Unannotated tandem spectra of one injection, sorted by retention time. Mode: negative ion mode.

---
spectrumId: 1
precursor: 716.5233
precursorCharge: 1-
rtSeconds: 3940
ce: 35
peaks:
- [255.2149, 446]
- [281.2861, 999]
- [452.3860, 134]

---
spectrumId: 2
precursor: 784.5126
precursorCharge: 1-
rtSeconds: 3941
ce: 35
peaks:
- [415.2832, 35]
- [417.3098, 94]
- [435.3235, 50]
- [454.3901, 31]
- [697.4694, 999]
- [716.5068, 42]

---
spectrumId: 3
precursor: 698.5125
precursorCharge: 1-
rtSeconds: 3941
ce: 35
peaks:
- [279.3140, 999]
- [341.2593, 44]
- [418.5023, 80]
- [435.8471, 47]
- [600.1879, 58]

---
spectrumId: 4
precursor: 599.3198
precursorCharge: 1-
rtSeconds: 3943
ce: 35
peaks:
- [240.9746, 592]
- [315.1055, 491]
- [419.3918, 999]
- [437.4454, 60]
- [479.0954, 30]
- [519.1760, 42]
- [553.1701, 35]
- [563.2792, 59]
- [581.2885, 58]

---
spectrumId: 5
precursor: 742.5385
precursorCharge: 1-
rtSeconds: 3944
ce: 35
peaks:
- [279.1801, 67]
- [281.2107, 999]
- [283.2573, 34]
- [478.4426, 166]

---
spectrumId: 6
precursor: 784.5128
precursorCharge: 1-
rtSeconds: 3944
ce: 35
peaks:
- [279.3113, 37]
- [281.3463, 40]
- [415.2751, 103]
- [417.2863, 107]
- [696.6841, 43]
- [697.5199, 999]

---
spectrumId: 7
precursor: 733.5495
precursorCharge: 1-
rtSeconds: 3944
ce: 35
peaks:
- [673.6059, 999]
- [674.6872, 658]

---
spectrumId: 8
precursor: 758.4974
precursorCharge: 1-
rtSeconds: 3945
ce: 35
peaks:
- [255.4396, 92]
- [281.3324, 92]
- [671.4081, 999]

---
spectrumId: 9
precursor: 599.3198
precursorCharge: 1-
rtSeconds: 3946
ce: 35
peaks:
- [241.1035, 241]
- [283.3469, 999]
- [315.1364, 278]
- [419.2905, 343]
- [581.2527, 39]

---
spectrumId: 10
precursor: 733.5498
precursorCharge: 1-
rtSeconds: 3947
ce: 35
peaks:
- [673.6222, 999]
- [674.5809, 907]

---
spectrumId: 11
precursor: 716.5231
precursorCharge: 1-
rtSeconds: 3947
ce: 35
peaks:
- [253.2726, 70]
- [256.2357, 69]
- [281.3100, 999]
- [282.3324, 223]
- [452.5125, 128]
- [453.4415, 39]

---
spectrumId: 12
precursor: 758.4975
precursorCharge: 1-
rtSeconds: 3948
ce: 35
peaks:
- [255.3076, 55]
- [391.3270, 173]
- [409.3166, 54]
- [415.3143, 77]
- [671.4854, 999]
- [711.6282, 31]

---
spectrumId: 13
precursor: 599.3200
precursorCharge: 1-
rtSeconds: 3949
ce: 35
peaks:
- [223.1421, 151]
- [241.0807, 829]
- [315.1298, 706]
- [333.2701, 39]
- [419.3757, 999]
- [537.2408, 38]
- [555.2415, 56]
- [560.6531, 65]
- [561.3576, 41]
- [581.4985, 69]

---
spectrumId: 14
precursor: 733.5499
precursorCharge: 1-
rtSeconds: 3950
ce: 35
peaks:
- [673.5995, 999]
- [674.5789, 775]

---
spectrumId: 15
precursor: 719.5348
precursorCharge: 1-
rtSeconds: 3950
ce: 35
peaks:
- [255.2285, 39]
- [659.5901, 999]

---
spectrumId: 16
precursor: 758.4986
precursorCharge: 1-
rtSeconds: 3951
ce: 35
peaks:
- [391.2825, 132]
- [415.1347, 47]
- [671.5438, 999]
- [740.6982, 58]

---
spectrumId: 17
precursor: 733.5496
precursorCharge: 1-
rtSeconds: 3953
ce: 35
peaks:
- [673.6906, 999]

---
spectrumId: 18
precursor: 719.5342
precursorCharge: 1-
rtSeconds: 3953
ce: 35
peaks:
- [283.3508, 66]
- [659.5723, 999]

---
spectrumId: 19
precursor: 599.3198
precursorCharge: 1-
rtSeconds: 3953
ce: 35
peaks:
- [223.0426, 46]
- [240.9673, 324]
- [283.3275, 999]
- [315.1472, 349]
- [316.2321, 58]
- [419.3244, 490]
- [420.3542, 101]
- [582.3376, 37]

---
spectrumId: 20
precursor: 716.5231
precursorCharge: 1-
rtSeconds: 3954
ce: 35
peaks:
- [253.2243, 70]
- [255.2859, 530]
- [256.2995, 115]
- [281.2819, 999]
- [282.2869, 173]
- [283.2811, 48]
- [452.2609, 155]
- [453.0728, 35]
- [478.4100, 78]
- [671.2066, 37]

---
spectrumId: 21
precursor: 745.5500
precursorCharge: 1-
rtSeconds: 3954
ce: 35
peaks:
- [281.1945, 40]
- [282.3136, 54]
- [330.8669, 30]
- [482.1666, 32]
- [681.8297, 37]
- [685.6004, 999]
- [698.5303, 44]
- [727.1013, 77]

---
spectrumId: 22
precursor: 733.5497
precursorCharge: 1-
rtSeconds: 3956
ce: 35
peaks:
- [645.5670, 31]
- [673.5938, 999]

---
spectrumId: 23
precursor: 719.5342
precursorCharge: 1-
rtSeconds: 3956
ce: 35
peaks:
- [282.3171, 37]
- [659.6965, 999]

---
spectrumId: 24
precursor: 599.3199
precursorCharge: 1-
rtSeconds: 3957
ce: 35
peaks:
- [223.0218, 44]
- [241.0123, 248]
- [283.3084, 999]
- [284.3474, 225]
- [315.1461, 495]
- [316.1262, 63]
- [333.1085, 32]
- [419.4078, 392]
- [420.3828, 113]
- [581.6546, 35]

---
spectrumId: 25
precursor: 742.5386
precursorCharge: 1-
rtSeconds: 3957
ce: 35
peaks:
- [279.2720, 96]
- [280.1959, 79]
- [281.3132, 999]
- [282.3270, 373]
- [478.4025, 148]
- [479.3688, 54]
- [715.2665, 37]
- [725.4659, 30]

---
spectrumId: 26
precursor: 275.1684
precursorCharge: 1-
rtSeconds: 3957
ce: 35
peaks:
- [257.1493, 999]

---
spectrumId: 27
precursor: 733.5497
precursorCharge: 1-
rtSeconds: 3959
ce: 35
peaks:
- [673.5820, 999]

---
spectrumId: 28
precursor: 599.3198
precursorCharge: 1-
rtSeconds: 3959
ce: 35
peaks:
- [222.9455, 59]
- [241.1151, 872]
- [284.2294, 364]
- [315.1810, 858]
- [316.1223, 40]
- [419.2875, 999]
- [420.2582, 272]
- [437.4001, 39]
- [563.9312, 84]
- [581.8027, 157]

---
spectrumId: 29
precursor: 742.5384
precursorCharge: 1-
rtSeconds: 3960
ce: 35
peaks:
- [281.3382, 999]
- [282.3177, 372]
- [478.3071, 100]
- [479.2960, 36]
- [480.5464, 32]

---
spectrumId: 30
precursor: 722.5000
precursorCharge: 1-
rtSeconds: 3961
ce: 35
peaks:
- [634.9980, 34]
- [660.2687, 45]
- [661.7249, 687]
- [662.6498, 999]

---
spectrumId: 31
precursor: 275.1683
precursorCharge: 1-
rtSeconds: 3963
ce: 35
peaks:
- [257.1765, 999]

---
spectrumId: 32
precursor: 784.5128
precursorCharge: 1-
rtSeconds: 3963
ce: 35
peaks:
- [417.1276, 140]
- [418.3560, 52]
- [435.3781, 34]
- [697.4935, 999]
- [698.5321, 434]

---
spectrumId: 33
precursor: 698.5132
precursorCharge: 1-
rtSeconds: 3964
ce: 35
peaks:
- [279.2823, 999]
- [419.4073, 49]
- [435.4658, 73]
- [436.4050, 224]
- [662.2343, 80]
- [680.2694, 89]

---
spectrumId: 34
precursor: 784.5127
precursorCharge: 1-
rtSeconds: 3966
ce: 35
peaks:
- [281.2816, 45]
- [417.3040, 90]
- [697.4669, 999]

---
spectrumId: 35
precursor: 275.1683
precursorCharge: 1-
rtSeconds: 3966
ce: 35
peaks:
- [257.2168, 999]

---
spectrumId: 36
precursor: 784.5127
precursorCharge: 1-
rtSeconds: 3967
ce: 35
peaks:
- [279.2983, 40]
- [282.7460, 31]
- [391.3327, 39]
- [415.1923, 54]
- [417.3965, 139]
- [418.4844, 84]
- [435.4189, 39]
- [697.4542, 999]
- [698.4446, 549]
- [768.6212, 35]

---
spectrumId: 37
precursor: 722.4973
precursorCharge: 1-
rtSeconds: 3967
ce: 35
peaks:
- [642.8309, 32]
- [660.7957, 56]
- [661.7388, 662]
- [662.5062, 999]
- [673.0788, 50]
- [704.1495, 71]

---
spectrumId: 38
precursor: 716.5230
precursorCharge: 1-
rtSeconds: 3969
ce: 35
peaks:
- [253.2510, 45]
- [255.2720, 518]
- [281.3504, 999]
- [434.3893, 53]
- [452.3121, 83]

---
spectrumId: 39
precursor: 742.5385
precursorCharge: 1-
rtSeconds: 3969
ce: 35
peaks:
- [281.3256, 999]
- [283.3195, 72]
- [478.4739, 105]

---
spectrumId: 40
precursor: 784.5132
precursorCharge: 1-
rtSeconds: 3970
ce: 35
peaks:
- [279.3362, 33]
- [417.3397, 125]
- [435.2864, 35]
- [697.3979, 999]

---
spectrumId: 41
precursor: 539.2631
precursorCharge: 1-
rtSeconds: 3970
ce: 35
peaks:
- [203.2478, 37]
- [241.0217, 83]
- [359.3717, 69]
- [377.2720, 880]
- [419.3844, 181]
- [451.7543, 32]
- [501.3720, 43]
- [503.1005, 30]
- [521.2863, 999]

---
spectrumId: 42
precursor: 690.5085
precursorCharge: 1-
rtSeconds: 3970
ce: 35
peaks:
- [255.2688, 999]
- [452.4749, 77]
- [480.2244, 70]
- [497.0743, 49]
- [605.4389, 66]
- [616.2433, 47]
- [643.7712, 39]
- [653.5412, 34]
- [654.8342, 275]

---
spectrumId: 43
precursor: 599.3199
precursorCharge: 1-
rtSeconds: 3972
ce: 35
peaks:
- [223.0463, 39]
- [241.0739, 785]
- [315.1682, 812]
- [419.3979, 999]
- [437.4014, 77]
- [511.7057, 165]
- [561.4024, 33]
- [564.2757, 40]
- [580.3384, 44]
- [581.3572, 127]

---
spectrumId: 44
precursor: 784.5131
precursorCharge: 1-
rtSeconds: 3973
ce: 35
peaks:
- [279.2306, 34]
- [283.2584, 40]
- [415.3603, 69]
- [417.4963, 130]
- [454.1387, 39]
- [697.5508, 999]

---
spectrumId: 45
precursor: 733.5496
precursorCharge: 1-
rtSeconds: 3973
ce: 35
peaks:
- [673.6791, 999]
- [674.6175, 687]

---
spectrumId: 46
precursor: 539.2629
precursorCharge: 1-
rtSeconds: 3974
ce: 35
peaks:
- [241.1036, 102]
- [359.3422, 46]
- [377.2843, 975]
- [419.3801, 214]
- [471.1243, 46]
- [498.4998, 47]
- [501.0430, 50]
- [502.8498, 105]
- [521.3553, 999]

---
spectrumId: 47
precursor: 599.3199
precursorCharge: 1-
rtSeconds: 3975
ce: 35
peaks:
- [241.0278, 262]
- [283.3188, 999]
- [315.2277, 419]
- [419.3495, 341]
- [581.4003, 34]

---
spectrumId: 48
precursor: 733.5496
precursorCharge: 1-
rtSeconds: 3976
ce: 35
peaks:
- [673.6404, 999]
- [674.6174, 794]
- [716.5251, 34]

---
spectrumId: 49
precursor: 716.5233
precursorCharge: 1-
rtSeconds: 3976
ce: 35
peaks:
- [253.2545, 37]
- [255.2750, 420]
- [256.2623, 62]
- [281.2741, 999]
- [282.3172, 240]
- [452.2794, 152]
- [453.2332, 39]

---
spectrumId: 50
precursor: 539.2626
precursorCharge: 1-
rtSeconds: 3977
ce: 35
peaks:
- [241.1106, 44]
- [359.3765, 100]
- [377.2483, 999]
- [419.3829, 171]
- [501.2252, 59]
- [502.4573, 31]
- [503.2422, 61]
- [520.3806, 53]
- [521.3480, 954]

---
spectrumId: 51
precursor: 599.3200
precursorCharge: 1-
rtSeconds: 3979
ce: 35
peaks:
- [241.0269, 317]
- [283.3197, 999]
- [315.1261, 261]
- [333.2040, 38]
- [419.3740, 347]
- [581.2022, 36]

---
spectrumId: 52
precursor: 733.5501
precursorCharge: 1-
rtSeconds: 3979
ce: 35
peaks:
- [673.6230, 927]
- [674.5701, 999]

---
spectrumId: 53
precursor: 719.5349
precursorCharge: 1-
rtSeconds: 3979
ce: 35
peaks:
- [255.2881, 34]
- [281.2886, 45]
- [659.6666, 999]

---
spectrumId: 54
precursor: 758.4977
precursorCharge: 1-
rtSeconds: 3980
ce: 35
peaks:
- [255.2547, 60]
- [281.3115, 39]
- [391.3164, 226]
- [408.9866, 100]
- [415.3006, 39]
- [417.2808, 72]
- [671.4324, 999]
- [740.0585, 51]

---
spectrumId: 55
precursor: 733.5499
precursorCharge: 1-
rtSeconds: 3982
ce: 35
peaks:
- [673.6017, 999]

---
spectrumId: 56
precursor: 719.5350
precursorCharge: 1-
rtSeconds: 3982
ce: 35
peaks:
- [281.2532, 39]
- [659.6616, 999]

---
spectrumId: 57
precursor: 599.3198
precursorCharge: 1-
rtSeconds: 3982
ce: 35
peaks:
- [222.9510, 56]
- [240.9918, 358]
- [283.3167, 999]
- [315.1799, 417]
- [333.1223, 50]
- [419.3300, 447]
- [420.4134, 70]

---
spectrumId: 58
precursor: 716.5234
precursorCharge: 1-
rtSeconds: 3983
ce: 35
peaks:
- [253.2544, 37]
- [255.1550, 465]
- [256.2503, 68]
- [281.2913, 999]
- [283.3159, 48]
- [452.4033, 76]

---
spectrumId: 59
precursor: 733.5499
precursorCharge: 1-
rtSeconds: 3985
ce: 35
peaks:
- [672.9853, 40]
- [673.7170, 999]

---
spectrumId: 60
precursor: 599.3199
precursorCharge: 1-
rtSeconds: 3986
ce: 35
peaks:
- [223.0078, 30]
- [240.9796, 355]
- [283.2911, 999]
- [315.1573, 393]
- [316.1358, 34]
- [419.3910, 488]
- [420.3949, 34]
- [582.2063, 55]

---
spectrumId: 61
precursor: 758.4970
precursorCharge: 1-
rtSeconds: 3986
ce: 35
peaks:
- [255.2655, 41]
- [281.3231, 82]
- [391.2970, 157]
- [407.0060, 40]
- [415.4713, 81]
- [417.2178, 48]
- [435.5085, 42]
- [670.9642, 241]
- [671.6017, 999]
- [740.2226, 47]

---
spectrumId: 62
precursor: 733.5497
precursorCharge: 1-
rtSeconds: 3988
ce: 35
peaks:
- [673.6860, 999]

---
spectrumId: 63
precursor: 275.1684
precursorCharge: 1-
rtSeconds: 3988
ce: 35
peaks:
- [257.1491, 999]

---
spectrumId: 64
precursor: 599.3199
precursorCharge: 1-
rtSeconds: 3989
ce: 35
peaks:
- [223.0689, 41]
- [240.9895, 414]
- [241.8387, 48]
- [283.2996, 999]
- [284.3481, 225]
- [315.1750, 388]
- [316.0450, 36]
- [419.3053, 488]
- [420.3743, 64]
- [582.2657, 38]

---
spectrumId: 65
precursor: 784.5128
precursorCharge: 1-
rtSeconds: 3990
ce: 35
peaks:
- [281.2134, 76]
- [417.2769, 189]
- [418.3166, 64]
- [419.3151, 40]
- [436.3311, 39]
- [455.3196, 34]
- [697.4164, 999]
- [698.4229, 870]
- [738.8456, 35]

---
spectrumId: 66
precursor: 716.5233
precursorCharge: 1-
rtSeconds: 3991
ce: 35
peaks:
- [253.2516, 44]
- [255.3163, 489]
- [281.3242, 999]
- [452.2975, 150]
- [478.3868, 55]

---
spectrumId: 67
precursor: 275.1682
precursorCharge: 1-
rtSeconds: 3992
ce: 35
peaks:
- [257.1367, 999]

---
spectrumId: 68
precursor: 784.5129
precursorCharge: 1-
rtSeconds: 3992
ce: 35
peaks:
- [281.2914, 77]
- [415.4098, 68]
- [417.2129, 130]
- [435.3361, 56]
- [697.4464, 999]
- [698.4588, 505]

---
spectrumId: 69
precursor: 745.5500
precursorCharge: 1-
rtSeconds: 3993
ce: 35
peaks:
- [279.2584, 43]
- [282.2288, 33]
- [685.6940, 999]
- [699.1392, 65]
- [717.8099, 38]

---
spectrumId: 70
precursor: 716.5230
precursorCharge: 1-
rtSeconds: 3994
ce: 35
peaks:
- [253.2736, 37]
- [255.2985, 310]
- [281.3469, 999]
- [434.4018, 37]
- [452.2722, 149]
- [701.3176, 32]

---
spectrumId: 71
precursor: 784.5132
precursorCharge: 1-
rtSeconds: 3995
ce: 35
peaks:
- [415.2833, 67]
- [417.3384, 103]
- [696.8510, 112]
- [697.5477, 999]

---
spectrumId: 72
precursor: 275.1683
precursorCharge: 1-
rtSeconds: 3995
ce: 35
peaks:
- [257.1367, 999]

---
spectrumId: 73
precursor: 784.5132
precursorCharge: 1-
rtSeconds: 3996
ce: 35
peaks:
- [279.1573, 48]
- [415.4631, 52]
- [416.3776, 36]
- [417.3361, 197]
- [418.3976, 45]
- [697.4383, 999]
- [698.4372, 575]
- [699.0512, 67]

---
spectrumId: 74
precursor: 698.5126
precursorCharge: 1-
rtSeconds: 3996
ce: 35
peaks:
- [279.2559, 999]
- [417.5024, 33]
- [418.2669, 37]
- [428.4146, 38]
- [436.4184, 293]
- [578.6284, 51]
- [614.5367, 44]
- [652.1122, 47]
- [680.2463, 67]

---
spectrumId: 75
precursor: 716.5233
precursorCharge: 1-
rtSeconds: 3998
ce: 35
peaks:
- [255.2365, 364]
- [281.2675, 999]
- [283.1812, 32]
- [452.3074, 125]

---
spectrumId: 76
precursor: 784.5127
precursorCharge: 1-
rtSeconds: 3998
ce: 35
peaks:
- [279.1606, 37]
- [415.1965, 75]
- [417.3581, 225]
- [435.3675, 72]
- [697.4282, 999]

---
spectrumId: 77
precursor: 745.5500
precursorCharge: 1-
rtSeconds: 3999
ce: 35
peaks:
- [284.2580, 40]
- [685.6077, 999]
- [701.6094, 30]

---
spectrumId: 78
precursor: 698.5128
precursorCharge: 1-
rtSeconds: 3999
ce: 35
peaks:
- [279.3275, 999]
- [409.3527, 32]
- [418.4888, 33]
- [436.4938, 343]
- [652.2712, 44]
- [680.9545, 50]

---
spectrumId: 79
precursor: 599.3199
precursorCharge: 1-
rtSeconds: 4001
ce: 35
peaks:
- [223.0599, 36]
- [241.0004, 387]
- [283.3432, 999]
- [315.0698, 362]
- [419.3448, 370]

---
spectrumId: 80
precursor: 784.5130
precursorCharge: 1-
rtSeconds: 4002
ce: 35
peaks:
- [279.3224, 47]
- [281.2437, 105]
- [417.2409, 195]
- [435.3942, 75]
- [697.4498, 999]
- [716.5568, 36]
- [743.9599, 31]

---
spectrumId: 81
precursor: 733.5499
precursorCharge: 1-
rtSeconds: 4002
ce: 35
peaks:
- [673.6438, 999]
- [674.6113, 625]

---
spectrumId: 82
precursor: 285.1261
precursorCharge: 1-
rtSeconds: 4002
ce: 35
peaks:
- [195.1678, 36]
- [200.8763, 38]
- [223.1483, 98]
- [225.1911, 78]
- [249.1647, 67]
- [264.1894, 31]
- [267.1423, 999]
- [268.1487, 58]
- [269.1686, 165]

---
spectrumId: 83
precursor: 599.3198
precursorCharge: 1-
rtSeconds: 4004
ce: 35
peaks:
- [241.0756, 327]
- [283.2756, 999]
- [315.1602, 300]
- [419.3494, 511]

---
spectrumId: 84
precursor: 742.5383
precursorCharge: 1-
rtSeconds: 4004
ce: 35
peaks:
- [283.2795, 147]
- [460.4446, 149]
- [462.1795, 135]
- [478.2923, 999]
- [480.5823, 107]
- [695.8461, 115]
- [698.4522, 135]
- [701.4403, 90]
- [702.9276, 152]
- [724.5992, 133]

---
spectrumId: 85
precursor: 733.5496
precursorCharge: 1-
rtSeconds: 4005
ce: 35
peaks:
- [601.9083, 34]
- [673.6572, 999]
- [674.6979, 747]

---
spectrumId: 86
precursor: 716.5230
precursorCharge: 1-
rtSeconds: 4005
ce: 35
peaks:
- [253.2596, 68]
- [255.3040, 358]
- [256.2853, 81]
- [281.3307, 999]
- [452.3069, 125]

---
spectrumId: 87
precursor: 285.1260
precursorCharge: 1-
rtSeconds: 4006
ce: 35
peaks:
- [207.0487, 41]
- [213.0223, 66]
- [223.1746, 179]
- [239.2933, 80]
- [241.1854, 300]
- [247.0214, 54]
- [249.0894, 127]
- [267.0724, 999]
- [268.0650, 125]
- [269.1415, 218]

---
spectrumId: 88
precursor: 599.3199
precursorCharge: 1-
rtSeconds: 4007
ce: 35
peaks:
- [241.0613, 272]
- [283.3001, 999]
- [315.1423, 329]
- [419.2926, 446]

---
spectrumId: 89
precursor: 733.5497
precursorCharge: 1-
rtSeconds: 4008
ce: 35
peaks:
- [673.5753, 999]
- [674.5855, 751]

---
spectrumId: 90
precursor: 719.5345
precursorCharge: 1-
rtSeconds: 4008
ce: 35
peaks:
- [281.2488, 52]
- [659.5846, 999]

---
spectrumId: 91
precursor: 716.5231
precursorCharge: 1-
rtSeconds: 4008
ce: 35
peaks:
- [255.3203, 396]
- [256.2968, 49]
- [281.3055, 999]
- [452.3792, 128]
- [453.3714, 70]
- [478.4377, 34]

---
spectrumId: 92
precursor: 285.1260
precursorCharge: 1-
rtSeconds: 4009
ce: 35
peaks:
- [167.0115, 31]
- [223.2234, 104]
- [225.2419, 33]
- [241.2803, 409]
- [247.9016, 46]
- [248.9412, 65]
- [267.1527, 999]
- [268.0939, 119]
- [269.2694, 134]

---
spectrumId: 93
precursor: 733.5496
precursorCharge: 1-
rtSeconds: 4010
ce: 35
peaks:
- [673.5839, 999]

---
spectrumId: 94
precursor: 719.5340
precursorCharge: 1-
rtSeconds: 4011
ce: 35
peaks:
- [282.3231, 56]
- [659.5648, 999]

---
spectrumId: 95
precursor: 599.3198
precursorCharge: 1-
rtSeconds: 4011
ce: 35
peaks:
- [223.0856, 38]
- [241.0944, 402]
- [283.2879, 999]
- [284.2795, 190]
- [315.0648, 406]
- [419.2900, 479]
- [420.2996, 82]

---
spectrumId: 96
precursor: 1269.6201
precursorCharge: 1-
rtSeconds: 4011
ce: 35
peaks:
- [489.4236, 50]
- [649.4279, 50]
- [733.4719, 73]
- [893.5424, 187]
- [894.5605, 143]
- [1050.6362, 44]
- [1060.5055, 142]
- [1104.5854, 263]
- [1207.6344, 47]
- [1251.5356, 999]

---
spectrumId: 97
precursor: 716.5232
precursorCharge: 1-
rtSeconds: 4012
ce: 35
peaks:
- [256.2598, 73]
- [281.2738, 999]
- [452.2479, 168]
- [453.3859, 39]
- [478.3732, 39]

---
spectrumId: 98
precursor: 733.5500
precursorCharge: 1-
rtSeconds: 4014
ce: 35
peaks:
- [673.5985, 999]

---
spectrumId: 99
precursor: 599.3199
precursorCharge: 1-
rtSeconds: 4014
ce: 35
peaks:
- [241.0791, 371]
- [283.2922, 999]
- [315.1892, 399]
- [419.3163, 479]
- [420.3864, 58]

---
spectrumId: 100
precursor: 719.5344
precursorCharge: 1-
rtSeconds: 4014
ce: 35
peaks:
- [659.5987, 999]

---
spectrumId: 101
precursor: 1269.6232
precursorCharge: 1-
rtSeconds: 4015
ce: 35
peaks:
- [374.2177, 30]
- [477.4687, 32]
- [489.4925, 38]
- [875.4523, 87]
- [893.6080, 166]
- [894.5870, 106]
- [1060.5635, 159]
- [1104.6219, 230]
- [1207.3240, 51]
- [1251.6334, 999]

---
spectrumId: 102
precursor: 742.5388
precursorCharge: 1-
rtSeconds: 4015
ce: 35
peaks:
- [279.3221, 51]
- [281.2944, 999]
- [282.3373, 328]
- [478.3591, 84]
- [479.3759, 54]
- [647.3582, 30]

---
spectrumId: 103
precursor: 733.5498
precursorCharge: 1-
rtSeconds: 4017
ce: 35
peaks:
- [673.6558, 999]

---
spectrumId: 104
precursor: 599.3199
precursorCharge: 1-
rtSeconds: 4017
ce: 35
peaks:
- [223.0668, 38]
- [241.0762, 334]
- [283.3123, 999]
- [284.2486, 161]
- [315.1845, 415]
- [316.1567, 65]
- [419.2902, 440]
- [420.3245, 88]

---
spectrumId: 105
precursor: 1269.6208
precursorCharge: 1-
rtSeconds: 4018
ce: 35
peaks:
- [636.5793, 56]
- [862.4734, 36]
- [875.4644, 111]
- [880.4779, 110]
- [893.4758, 84]
- [894.4998, 51]
- [1060.5020, 210]
- [1104.5691, 249]
- [1207.8535, 59]
- [1251.5496, 999]

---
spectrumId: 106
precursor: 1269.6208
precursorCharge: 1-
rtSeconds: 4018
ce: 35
peaks:
- [521.3054, 110]
- [875.5431, 134]
- [880.4298, 130]
- [894.4982, 144]
- [1060.5724, 186]
- [1061.5460, 118]
- [1104.5309, 222]
- [1105.5420, 125]
- [1251.5591, 999]
- [1252.5640, 845]

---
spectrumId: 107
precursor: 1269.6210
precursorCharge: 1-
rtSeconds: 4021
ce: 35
peaks:
- [636.4354, 110]
- [875.4647, 185]
- [876.6227, 94]
- [880.4957, 110]
- [1060.5931, 142]
- [1061.6294, 124]
- [1104.4478, 222]
- [1105.5469, 130]
- [1251.5830, 769]
- [1252.5660, 999]

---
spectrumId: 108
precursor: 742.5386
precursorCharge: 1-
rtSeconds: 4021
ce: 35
peaks:
- [279.3374, 52]
- [281.3271, 999]
- [282.3135, 415]
- [478.4384, 156]
- [479.2423, 95]
- [683.5975, 37]
- [703.4768, 51]
- [734.6182, 53]

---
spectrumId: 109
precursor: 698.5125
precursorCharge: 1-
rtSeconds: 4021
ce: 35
peaks:
- [279.3182, 999]
- [418.3283, 58]
- [436.3740, 236]
- [630.3435, 38]
- [654.2902, 40]
- [689.1209, 32]

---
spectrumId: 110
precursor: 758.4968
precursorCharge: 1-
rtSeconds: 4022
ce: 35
peaks:
- [255.2410, 51]
- [279.3272, 44]
- [391.3759, 128]
- [415.4178, 35]
- [671.5313, 999]
- [713.0859, 31]

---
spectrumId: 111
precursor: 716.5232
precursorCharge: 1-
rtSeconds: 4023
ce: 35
peaks:
- [255.2815, 490]
- [281.2927, 999]
- [283.2645, 36]
- [452.4279, 161]

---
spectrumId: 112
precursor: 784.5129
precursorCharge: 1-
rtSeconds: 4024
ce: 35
peaks:
- [415.1912, 65]
- [417.3570, 145]
- [419.3171, 54]
- [435.3184, 51]
- [696.9311, 243]
- [697.5783, 999]
- [716.5628, 36]

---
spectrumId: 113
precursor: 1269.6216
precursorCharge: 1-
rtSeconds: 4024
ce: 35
peaks:
- [636.3608, 145]
- [875.5387, 179]
- [880.3590, 157]
- [881.5551, 146]
- [1060.6642, 171]
- [1061.6497, 181]
- [1104.5449, 234]
- [1105.5657, 202]
- [1251.5723, 740]
- [1252.5526, 999]

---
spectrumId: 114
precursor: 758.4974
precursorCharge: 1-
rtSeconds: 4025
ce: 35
peaks:
- [279.1893, 59]
- [391.4315, 144]
- [409.3608, 74]
- [671.4781, 999]

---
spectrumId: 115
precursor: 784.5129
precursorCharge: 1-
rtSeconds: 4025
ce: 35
peaks:
- [279.2267, 37]
- [415.2914, 99]
- [417.3012, 173]
- [418.4017, 36]
- [435.3218, 97]
- [454.3739, 33]
- [697.4637, 999]
- [698.4559, 737]

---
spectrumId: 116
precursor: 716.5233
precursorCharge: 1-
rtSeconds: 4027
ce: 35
peaks:
- [253.2056, 73]
- [255.2421, 405]
- [281.2983, 999]
- [283.3397, 46]
- [452.3387, 215]

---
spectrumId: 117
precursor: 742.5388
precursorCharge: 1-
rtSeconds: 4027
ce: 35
peaks:
- [279.3475, 92]
- [281.2971, 999]
- [478.3810, 70]

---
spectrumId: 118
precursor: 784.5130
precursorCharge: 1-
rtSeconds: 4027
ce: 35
peaks:
- [279.3212, 33]
- [281.2976, 81]
- [415.2817, 53]
- [417.3521, 131]
- [419.3600, 39]
- [435.4057, 34]
- [454.2198, 38]
- [697.5331, 999]

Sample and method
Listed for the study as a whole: food metagenome, blank sample
Instrument: LTQ-FT (Thermo Fisher Scientific)
This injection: organism: food metagenome; food: Cheeses (processed)
Project: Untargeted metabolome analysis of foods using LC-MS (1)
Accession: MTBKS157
